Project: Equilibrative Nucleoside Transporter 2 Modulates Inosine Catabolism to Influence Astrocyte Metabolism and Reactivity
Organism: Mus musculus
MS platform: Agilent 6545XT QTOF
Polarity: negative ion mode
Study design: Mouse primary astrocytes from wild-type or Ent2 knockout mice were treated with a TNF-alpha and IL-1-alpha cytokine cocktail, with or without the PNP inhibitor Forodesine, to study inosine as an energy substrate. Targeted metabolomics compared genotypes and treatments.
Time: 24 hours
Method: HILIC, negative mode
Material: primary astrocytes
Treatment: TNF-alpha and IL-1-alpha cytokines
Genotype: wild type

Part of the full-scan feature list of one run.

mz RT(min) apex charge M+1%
129.0 5.29 4.0e2 - -
197.0 5.31 6.4e2 - -
445.1 5.33 1.7e3 - -
385.0 5.33 5.3e2 - -
565.0 5.33 4.1e2 - -
347.0 5.34 8.9e3 1 9
141.0 5.35 4.8e2 - -
136.9 5.35 4.5e2 - -
157.0 5.37 4.2e2 - -
190.0 5.39 9.4e2 - -
165.0 5.39 5.4e2 - -
85.0 5.39 5.3e2 - -
178.9 5.41 7.6e2 - -
330.9 5.42 9.7e2 - -
254.9 5.42 1.2e3 - -
232.9 5.42 1.1e3 - -
174.9 5.43 1.6e3 - -
390.9 5.43 1.2e3 - -
334.9 5.43 9.9e2 - -
296.9 5.43 7.8e2 - -
216.9 5.43 7.5e2 - -
99.0 5.43 7.5e2 - -
158.9 5.43 7.1e2 - -
234.9 5.43 6.0e2 - -
314.9 5.43 5.3e2 - -
512.8 5.43 4.4e2 - -
79.0 5.44 4.7e5 1 0
97.0 5.44 1.5e5 - -
194.9 5.44 1.7e4 - -
176.9 5.44 8.6e3 - -
236.9 5.44 4.7e3 - -
292.9 5.44 4.4e3 - -
278.9 5.44 2.8e3 - -
63.0 5.44 2.5e3 - -
354.1 5.44 1.8e3 - -
414.8 5.44 1.4e3 - -
260.9 5.44 4.9e2 - -
316.9 5.44 3.8e2 - -
156.9 5.45 1.2e3 - -
428.9 5.45 8.7e2 - -
